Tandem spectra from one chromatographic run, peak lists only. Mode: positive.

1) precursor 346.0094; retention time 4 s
52.9723 (60);
59.9918 (66);
70.0654 (137);
108.9581 (76);
112.0995 (999);
113.9803 (74);
157.0057 (79);
159.9692 (82);
302.0186 (410)

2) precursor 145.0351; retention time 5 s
84.9597 (165);
97.0077 (102);
102.9702 (40);
121.9660 (71);
122.0192 (999)

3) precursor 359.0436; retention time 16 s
62.9821 (87);
132.0030 (90);
134.0187 (43);
138.0524 (51);
146.0187 (39);
199.9904 (202);
204.0242 (129);
255.0326 (82);
257.0483 (79);
269.0481 (554);
287.0586 (171);
301.0378 (136);
315.0535 (51);
359.0436 (999)

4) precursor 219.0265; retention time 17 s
62.9821 (177);
80.9480 (52);
82.9450 (820);
85.0285 (222);
86.9931 (101);
87.9770 (41);
90.9766 (187);
98.9752 (76);
116.9857 (78);
134.9963 (67);
159.0505 (999);
177.0609 (649);
202.0554 (50);
203.0404 (46)

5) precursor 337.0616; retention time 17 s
62.9821 (42);
132.0031 (175);
138.0525 (72);
146.0187 (60);
175.0453 (100);
178.0085 (57);
203.0764 (159);
204.0243 (301);
217.0559 (67);
221.0872 (58);
233.0509 (57);
247.0664 (73);
279.0559 (184);
337.0613 (999)

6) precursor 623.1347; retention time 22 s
56.9651 (38);
199.0754 (44);
217.0857 (24);
225.0546 (187);
243.0650 (219);
261.0754 (58);
269.0438 (113);
287.0545 (435);
305.0649 (178);
331.0444 (999);
332.0483 (54);
349.0550 (53)

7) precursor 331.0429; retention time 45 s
56.9652 (420);
72.9598 (49);
125.1071 (69);
142.0170 (48);
164.0226 (129);
199.0751 (190);
217.0857 (132);
225.0545 (505);
243.0646 (653);
261.0753 (151);
269.0439 (310);
287.0545 (999);
305.0659 (326);
331.0467 (593)

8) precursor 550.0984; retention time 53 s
112.0994 (30);
146.0600 (177);
188.0705 (999);
189.0739 (35);
205.0971 (295);
302.0186 (32);
346.0095 (63)

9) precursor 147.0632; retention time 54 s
91.0542 (67);
118.0650 (999);
119.0685 (165);
147.0634 (59)

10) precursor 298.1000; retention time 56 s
61.0111 (146);
75.0264 (33);
97.0282 (29);
136.0617 (999);
145.0318 (61);
163.0424 (28)

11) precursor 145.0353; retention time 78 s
84.9599 (157);
97.0079 (84);
102.9702 (36);
118.0650 (252);
122.0192 (999)

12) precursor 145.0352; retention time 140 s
84.9597 (117);
97.0075 (106);
102.9702 (42);
122.0191 (999)

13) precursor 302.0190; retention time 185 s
70.0654 (230);
71.9295 (52);
72.9373 (74);
90.9474 (115);
112.0994 (999);
114.9348 (57);
116.9506 (50);
130.9662 (43);
132.0293 (73);
132.9456 (50);
157.0055 (51);
217.0262 (56);
229.9983 (55);
302.0198 (125)

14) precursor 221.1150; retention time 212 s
56.3007 (47);
56.5685 (43);
63.1327 (47);
63.1878 (44);
66.3436 (47);
85.7662 (48);
102.5283 (54);
105.6156 (50);
106.5805 (52);
156.9694 (119);
162.5849 (71);
221.1151 (999)

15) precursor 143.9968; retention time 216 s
56.9651 (22);
60.9581 (22);
78.9972 (28);
79.0181 (178);
84.9597 (864);
88.0232 (104);
97.0076 (249);
102.9702 (199);
120.0236 (566);
120.9807 (81);
121.9661 (112);
122.0192 (999)

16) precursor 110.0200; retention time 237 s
67.0545 (110);
68.9717 (20);
72.9373 (23);
77.9988 (60);
81.0699 (30);
87.0040 (999);
90.9476 (24);
96.0093 (189)

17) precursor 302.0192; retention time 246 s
70.0653 (296);
71.9296 (46);
72.9373 (79);
90.9476 (165);
99.0913 (47);
99.9484 (47);
112.0994 (999);
113.1024 (46);
114.9346 (47);
116.9507 (64);
194.0159 (47);
217.0275 (53);
243.0062 (76);
302.0188 (182)

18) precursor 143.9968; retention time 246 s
60.9580 (49);
62.9294 (23);
78.9973 (24);
79.0179 (102);
84.9597 (719);
88.0232 (60);
97.0076 (224);
102.9703 (200);
120.0235 (488);
120.9647 (24);
120.9807 (61);
121.9663 (95);
122.0192 (999)

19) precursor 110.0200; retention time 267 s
67.0545 (62);
77.9989 (43);
81.0700 (22);
87.0041 (999);
96.0091 (107)

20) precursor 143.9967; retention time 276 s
60.9581 (29);
62.9294 (117);
78.9970 (21);
79.0180 (145);
84.9597 (800);
88.0231 (78);
97.0075 (240);
102.9702 (192);
103.9556 (29);
120.0234 (368);
120.9647 (22);
120.9808 (83);
121.9661 (465);
122.0191 (999)

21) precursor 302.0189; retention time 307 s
70.0653 (204);
84.9598 (39);
90.9478 (109);
97.0757 (42);
99.0915 (43);
112.0995 (999);
114.9345 (36);
115.9791 (41);
116.9506 (46);
130.9664 (39);
174.0088 (47);
243.0061 (36);
256.8831 (38);
302.0212 (36)

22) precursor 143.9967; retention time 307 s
60.9580 (61);
62.9295 (155);
79.0180 (153);
84.9597 (602);
88.0232 (71);
97.0076 (156);
102.9701 (162);
103.9553 (65);
120.0235 (259);
120.9647 (92);
120.9808 (100);
121.9661 (999);
122.0191 (925)

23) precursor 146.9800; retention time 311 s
64.9277 (171);
97.0075 (39);
105.9538 (81);
119.0861 (24);
122.0191 (29);
123.0230 (26);
123.9643 (999);
124.0148 (246);
124.9674 (30);
142.0251 (20)

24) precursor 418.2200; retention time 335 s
119.0855 (999);
120.0888 (665);
121.0922 (167)

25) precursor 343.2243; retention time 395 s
50.0407 (40);
70.0656 (128);
72.9375 (77);
95.0012 (58);
112.0994 (999);
114.9347 (61);
192.9851 (56);
302.0193 (268);
325.2126 (296);
343.2245 (447)

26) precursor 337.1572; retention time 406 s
72.9374 (81);
81.0702 (60);
119.0429 (65);
133.9006 (49);
218.8677 (67);
253.0883 (67);
271.0984 (134);
273.1141 (346);
291.1246 (999);
292.1257 (70);
309.1353 (124);
314.1399 (82)

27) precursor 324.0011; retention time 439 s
64.0472 (58);
79.8821 (63);
112.1062 (60);
134.8342 (64);
158.9585 (82);
181.9507 (87);
196.9985 (76);
198.9530 (108);
212.9708 (88);
226.8617 (64);
239.0091 (80);
260.8386 (72);
264.9877 (999);
324.0022 (264)

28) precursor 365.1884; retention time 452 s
72.9374 (41);
90.9478 (44);
263.0941 (31);
279.1040 (133);
281.1194 (263);
283.1343 (83);
297.1149 (71);
299.1300 (230);
301.1456 (999);
302.1484 (69);
319.1565 (905);
320.1578 (71);
324.1622 (47);
337.1650 (64)

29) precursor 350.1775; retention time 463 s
72.9374 (52);
181.9662 (45);
190.9980 (48);
305.1171 (51);
307.1343 (449);
309.1508 (767);
310.1520 (82);
325.1451 (78);
327.1617 (999);
328.1684 (52)

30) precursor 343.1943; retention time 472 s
58.0657 (45);
70.0654 (206);
71.9296 (42);
72.9375 (60);
90.9477 (42);
99.0916 (33);
111.0672 (32);
112.0995 (999);
114.9352 (48);
132.9460 (53);
162.9936 (32);
169.9981 (34);
300.0244 (53);
302.0201 (350)

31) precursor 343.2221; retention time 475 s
63.0831 (36);
70.0654 (163);
72.9375 (52);
90.9476 (71);
112.0994 (999);
114.9352 (42);
122.0528 (37);
272.8757 (48);
300.0220 (69);
302.0190 (335);
343.2223 (779)

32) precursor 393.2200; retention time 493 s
72.9372 (35);
188.0940 (29);
197.2171 (29);
307.1355 (169);
309.1499 (228);
311.1657 (130);
327.1620 (190);
329.1771 (999);
330.1812 (42);
347.1884 (496);
365.1985 (32)

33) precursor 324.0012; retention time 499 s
80.9480 (73);
112.9296 (64);
158.9592 (84);
181.9513 (148);
195.9666 (70);
196.9371 (59);
196.9982 (231);
198.9544 (417);
212.9696 (175);
239.0088 (226);
264.9883 (999);
265.9913 (62);
282.9976 (182);
324.0009 (205)

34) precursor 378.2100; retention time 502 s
68.9735 (47);
90.9481 (42);
189.0866 (45);
243.2930 (54);
252.0222 (53);
335.1667 (475);
337.1820 (999);
338.1856 (79);
352.1755 (52);
353.1758 (84);
355.1940 (878);
356.1955 (72)

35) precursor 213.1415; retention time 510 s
88.0757 (77);
90.9033 (88);
130.9329 (33);
131.9298 (327);
145.0426 (49);
148.9433 (64);
149.9404 (999);
167.9503 (90);
172.9565 (73);
213.1416 (183)

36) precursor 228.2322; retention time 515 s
60.1507 (47);
89.1697 (50);
89.7340 (61);
104.7558 (60);
165.7383 (59);
211.1255 (104);
228.2323 (999)

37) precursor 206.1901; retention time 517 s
80.9479 (29);
113.9636 (53);
114.9654 (18);
115.9640 (307);
116.0529 (7);
116.9721 (14);
121.0885 (24);
131.9739 (26);
133.9746 (110);
148.1122 (8);
165.9911 (22);
184.0014 (30);
206.1903 (999)

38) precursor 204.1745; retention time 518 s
72.9374 (47);
90.9476 (21);
112.9667 (40);
113.9636 (664);
130.9772 (24);
131.9742 (352);
145.1012 (18);
148.1121 (18);
154.9899 (65);
187.1481 (34);
188.1429 (15);
204.1746 (999)

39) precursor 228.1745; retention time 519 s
211.1242 (30);
228.1747 (999)

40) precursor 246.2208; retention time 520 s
57.0702 (62);
61.9095 (48);
124.0866 (396);
149.0238 (58);
246.2217 (999)

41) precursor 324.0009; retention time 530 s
78.8791 (71);
80.9479 (80);
107.0585 (95);
108.1029 (75);
167.1751 (109);
186.0984 (66);
198.9546 (86);
212.9681 (85);
239.0095 (116);
264.9880 (999);
281.9913 (88);
282.9980 (93);
310.3616 (80);
324.0000 (381)

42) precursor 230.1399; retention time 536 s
50.0190 (53);
71.0093 (69);
148.0868 (95);
190.0159 (87);
211.1260 (118);
230.1406 (999)

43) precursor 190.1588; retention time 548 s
132.9236 (40);
149.0235 (252);
190.1588 (999)

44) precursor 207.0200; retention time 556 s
113.9639 (21);
115.9641 (999);
116.9721 (33);
133.9745 (454);
156.9910 (25);
165.9910 (33);
184.0017 (118)

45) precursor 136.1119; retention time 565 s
107.0850 (39);
136.1120 (999)

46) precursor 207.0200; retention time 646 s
115.9640 (999);
116.9717 (28);
133.9747 (336);
165.9910 (36);
184.0012 (142)

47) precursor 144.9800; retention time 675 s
62.9295 (223);
103.9555 (110);
120.9649 (28);
121.9662 (999)

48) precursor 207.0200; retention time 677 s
115.9640 (999);
116.9721 (25);
133.9746 (423);
156.9908 (27);
165.9915 (59);
184.0018 (140)

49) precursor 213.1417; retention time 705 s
83.0858 (22);
90.9034 (90);
129.0479 (211);
131.0270 (85);
131.9298 (309);
145.0428 (377);
149.9404 (817);
167.9509 (70);
170.1902 (28);
172.9557 (22);
179.1005 (56);
195.1313 (217);
197.1109 (95);
213.1416 (999)

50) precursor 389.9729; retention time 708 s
90.9766 (379);
132.0030 (672);
146.0191 (353);
149.8983 (88);
204.9418 (111);
253.0245 (155);
273.9624 (312);
279.0039 (436);
291.9721 (999);
301.9936 (443);
304.9811 (108);
321.9834 (139);
345.9844 (510);
389.9734 (437)

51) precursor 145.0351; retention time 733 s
62.9294 (72);
84.9598 (97);
97.0076 (107);
102.9702 (24);
103.9554 (34);
121.9661 (366);
122.0192 (999)

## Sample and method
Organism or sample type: Rattus norvegicus
Acquired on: Q Exactive
Preparation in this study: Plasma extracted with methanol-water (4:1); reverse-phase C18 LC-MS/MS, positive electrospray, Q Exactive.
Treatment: control diet
Time: day 60
Material: blood plasma
Latitude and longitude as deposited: 40.10 N, 102.50 W
Light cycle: normal light-dark
Strain: Sprague-Dawley
Method: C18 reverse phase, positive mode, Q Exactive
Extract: methanol-water (4:1)
Project: ONR Primary - Rat - plasma
Repository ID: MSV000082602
